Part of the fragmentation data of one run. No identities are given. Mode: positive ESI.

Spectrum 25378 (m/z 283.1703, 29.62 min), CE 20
41.0378; 4538 / 45.0333; 9999 / 46.5531; 592 / 47.8097; 592 / 57.0697; 3156 / 67.0531; 3750 / 72.0430; 4013 / 80.9427; 2500 / 82.4374; 592 / 89.0578; 5922 / 89.2185; 592 / 92.0313; 592 / 96.2122; 592 / 109.1904; 592 / 148.9553; 592 / 154.2968; 592 / 161.2515; 592 / 163.1472; 3420 / 177.9870; 3027 / 240.8327; 592 / 249.2442; 592 / 260.2868; 592 / 270.2442; 592

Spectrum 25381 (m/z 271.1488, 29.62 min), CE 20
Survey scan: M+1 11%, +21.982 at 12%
45.0334; 9999 / 53.0378; 4126 / 134.8702; 1428 / 186.1146; 1428

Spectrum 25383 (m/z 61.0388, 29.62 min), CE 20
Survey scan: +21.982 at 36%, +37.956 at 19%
45.7438; 9999 / 49.9080; 9999

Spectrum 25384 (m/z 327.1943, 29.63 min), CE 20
45.0320; 9999 / 67.0541; 5624 / 75.0312; 937 / 81.0672; 5000 / 99.0729; 937 / 117.1207; 937 / 131.0661; 937 / 144.9467; 937 / 152.8476; 937 / 172.8264; 937 / 223.0204; 937 / 249.9569; 3125 / 265.1577; 937

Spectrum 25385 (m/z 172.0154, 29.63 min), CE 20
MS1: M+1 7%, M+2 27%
41.8087; 9999 / 43.7162; 9999 / 53.4232; 9999 / 96.3679; 9999 / 106.5832; 9999 / 133.9027; 9999 / 157.3101; 9999

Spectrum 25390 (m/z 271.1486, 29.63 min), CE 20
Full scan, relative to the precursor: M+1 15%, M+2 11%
45.0330; 9999 / 51.0222; 7826 / 70.9800; 1957 / 81.0477; 1957 / 108.0993; 1957 / 151.9200; 8261 / 208.1743; 1957 / 210.9619; 9345 / 226.2618; 1957 / 254.2471; 5219 / 254.9589; 1957

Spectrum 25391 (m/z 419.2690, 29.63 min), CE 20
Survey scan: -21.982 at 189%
70.0706; 2250 / 143.9644; 2250 / 150.9879; 2250 / 156.0275; 2250 / 158.9248; 2250 / 199.8993; 2250 / 244.1343; 2250 / 302.1388; 2250 / 306.9138; 9999 / 315.9951; 2250 / 325.2738; 2250 / 333.1556; 4499 / 333.7529; 2250 / 336.7627; 9750 / 384.6776; 2250 / 415.0132; 2250 / 419.2691; 9750

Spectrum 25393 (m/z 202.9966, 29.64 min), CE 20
40.1437; 2903 / 40.6151; 2903 / 56.9417; 9999 / 72.9370; 9999 / 96.8051; 2903 / 98.8415; 2903 / 105.5554; 2903 / 157.4836; 2903

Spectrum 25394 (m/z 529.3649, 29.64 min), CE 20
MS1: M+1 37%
45.0324; 9999 / 74.9006; 1071 / 85.8863; 1071 / 189.8599; 1071 / 201.0565; 1071 / 216.0021; 1071 / 230.8239; 1071 / 377.9012; 1071 / 403.2283; 6308 / 467.2060; 1071

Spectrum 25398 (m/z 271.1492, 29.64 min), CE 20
58.0692; 1406 / 61.0382; 9999 / 90.1055; 1406 / 96.1289; 1406 / 99.0792; 7031 / 113.9527; 5937 / 119.9752; 5781 / 125.9916; 1406 / 138.9607; 6718 / 140.9666; 7655 / 200.0905; 1406 / 224.0735; 9062 / 239.9330; 7343 / 254.2467; 9687 / 254.3219; 1406 / 260.1854; 1406

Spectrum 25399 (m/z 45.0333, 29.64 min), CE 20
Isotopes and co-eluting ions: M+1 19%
43.8254; 9999

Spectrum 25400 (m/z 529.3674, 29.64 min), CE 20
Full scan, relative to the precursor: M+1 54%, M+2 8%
73.0283; 9999 / 85.9533; 1285 / 169.0659; 1285 / 176.0398; 1285 / 177.1090; 9428 / 221.1793; 1285 / 291.2251; 3286 / 298.8451; 6284 / 315.1735; 4855 / 347.3555; 1285 / 398.7190; 3999 / 405.3934; 1285 / 408.3354; 1285 / 437.2885; 1285 / 440.9020; 4855 / 457.0798; 1285 / 468.9340; 3427 / 475.3950; 1428 / 480.2082; 1285

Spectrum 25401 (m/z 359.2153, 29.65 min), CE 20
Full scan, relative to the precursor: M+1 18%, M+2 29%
55.9336; 9423 / 77.0183; 1731 / 269.9033; 9999 / 278.1140; 1731 / 278.8642; 1731 / 312.3873; 1731

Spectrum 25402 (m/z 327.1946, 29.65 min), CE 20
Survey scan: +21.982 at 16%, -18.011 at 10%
43.0518; 2898 / 45.0337; 9999 / 54.8944; 652 / 61.0404; 2898 / 75.9475; 652 / 111.1038; 652 / 114.0958; 652 / 116.0753; 652 / 136.8285; 652 / 161.8848; 652 / 172.7975; 652 / 178.2005; 652 / 218.0721; 652 / 233.1363; 652 / 243.2093; 652

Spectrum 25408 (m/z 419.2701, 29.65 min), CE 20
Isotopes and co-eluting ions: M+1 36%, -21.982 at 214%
52.9098; 1169 / 57.0129; 1169 / 140.0648; 1169 / 143.1621; 1169 / 232.2085; 1169 / 328.1317; 1169 / 331.6945; 1169 / 332.0295; 1169 / 361.8319; 2727 / 386.2823; 1169 / 419.2739; 9999

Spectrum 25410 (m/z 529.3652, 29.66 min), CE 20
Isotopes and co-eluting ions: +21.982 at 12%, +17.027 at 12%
43.0638; 5331 / 55.9640; 1200 / 72.0526; 1200 / 121.0638; 9066 / 128.1460; 1200 / 131.0680; 7065 / 177.8084; 1200 / 234.1285; 1200 / 268.0062; 1200 / 275.1548; 1200 / 291.2302; 9999 / 294.1871; 1200 / 335.2584; 3867 / 338.9645; 1200 / 339.9466; 4533 / 354.7292; 1200 / 359.6810; 1200 / 377.1439; 1200 / 408.9201; 1200 / 428.7848; 1200 / 497.8327; 1200 / 515.2644; 1200

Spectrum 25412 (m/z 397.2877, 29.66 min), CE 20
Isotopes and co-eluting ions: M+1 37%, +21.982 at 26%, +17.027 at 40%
44.0116; 1267 / 45.0325; 9999 / 45.0397; 1644 / 57.9663; 308 / 61.0407; 1130 / 93.0683; 719 / 112.8702; 308 / 119.0888; 959 / 127.0612; 308 / 163.0725; 1233 / 180.2247; 308 / 185.2237; 308 / 190.9415; 1130 / 198.1255; 308 / 230.8955; 308 / 259.9091; 308 / 271.1555; 2363 / 272.1570; 1164 / 291.2339; 1164 / 383.7165; 308

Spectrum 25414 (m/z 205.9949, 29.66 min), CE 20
152.0403; 9999 / 161.0400; 9999 / 163.0508; 9999 / 169.9376; 9999 / 183.0908; 9999 / 199.2377; 9999

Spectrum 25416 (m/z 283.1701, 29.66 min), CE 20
42.7479; 1285 / 45.0323; 9999 / 49.6684; 1285 / 55.6915; 1285 / 58.8094; 1285 / 69.0688; 8285 / 70.0733; 5000 / 71.6290; 1285 / 78.6908; 1285 / 86.4436; 1285 / 89.6555; 1285 / 138.1259; 1285 / 140.6905; 1285 / 141.5494; 1285 / 153.1235; 6713 / 174.9824; 5429 / 175.9190; 6284 / 200.6244; 1285 / 206.2286; 1285 / 219.9515; 1285 / 252.4629; 1428 / 266.3106; 1285

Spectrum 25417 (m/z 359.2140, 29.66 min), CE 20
57.0698; 7499 / 81.0873; 1500 / 125.0214; 1500 / 154.9691; 1500 / 156.9060; 5668 / 205.1421; 1500 / 217.7751; 1500 / 227.9461; 5497 / 236.2036; 9999 / 331.8090; 1500 / 357.0063; 1500

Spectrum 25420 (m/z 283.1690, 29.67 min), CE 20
41.0379; 2204 / 45.0334; 9999 / 53.0377; 870 / 69.0691; 1583 / 83.0840; 1305 / 92.5250; 310 / 131.0300; 1428 / 132.9318; 1335 / 144.0770; 994 / 155.0706; 1242 / 259.8717; 1180

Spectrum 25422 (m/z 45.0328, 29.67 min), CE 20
42.3470; 9999

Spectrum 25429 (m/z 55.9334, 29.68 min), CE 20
45.0238; 9999

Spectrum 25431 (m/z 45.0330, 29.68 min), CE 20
44.0170; 9999

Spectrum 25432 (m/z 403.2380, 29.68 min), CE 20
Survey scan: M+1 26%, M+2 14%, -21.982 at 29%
70.9813; 1666 / 72.9359; 6293 / 150.0816; 1666 / 180.0158; 1666 / 220.1894; 1666 / 282.3236; 1666 / 303.8795; 6293 / 306.9333; 9999 / 366.3379; 1666 / 382.0434; 1666

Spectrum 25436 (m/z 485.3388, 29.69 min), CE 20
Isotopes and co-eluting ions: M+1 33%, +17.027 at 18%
45.0325; 9999 / 61.0591; 600 / 74.0839; 600 / 81.0307; 600 / 95.8764; 600 / 121.0630; 1333 / 166.0910; 2134 / 224.9021; 600 / 227.9696; 600 / 253.8158; 600 / 300.1501; 3332 / 334.9543; 600 / 390.0229; 600

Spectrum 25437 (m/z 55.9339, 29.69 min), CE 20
40.1059; 2368 / 53.0276; 2368 / 55.9356; 9999

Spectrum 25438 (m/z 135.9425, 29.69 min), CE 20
46.5756; 9999 / 46.9830; 9999 / 57.8108; 9999 / 72.6140; 9999 / 76.5638; 9999 / 81.2247; 9999 / 85.3482; 9999 / 97.5581; 9999 / 106.6303; 9999 / 130.3186; 9999

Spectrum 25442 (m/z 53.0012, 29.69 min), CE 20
44.2509; 937 / 53.0012; 9999

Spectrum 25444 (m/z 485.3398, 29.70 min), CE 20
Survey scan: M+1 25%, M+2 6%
45.0328; 9999 / 78.9028; 497 / 79.0928; 497 / 82.9933; 1215 / 120.0457; 497 / 133.0871; 2873 / 139.1215; 497 / 177.1111; 1878 / 209.1147; 2597 / 243.7863; 1767 / 272.2763; 497 / 273.8476; 497 / 287.8118; 2044 / 297.1660; 2044 / 304.8439; 1050 / 305.2228; 497 / 316.1819; 2099 / 359.2027; 3757 / 401.3277; 497 / 472.7770; 497

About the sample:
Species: Homo sapiens
Acquired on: Bruker TIMS tof MS
This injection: material: urine; extract: FASP filtrate; factor: Metabolite peak Area; sample source: Urine; chromatography: Reversed phase; Bruker Intensity Solo 1.8 C18-2 (2.1 × 100 mm 1.8 μm 90 Å)
Title: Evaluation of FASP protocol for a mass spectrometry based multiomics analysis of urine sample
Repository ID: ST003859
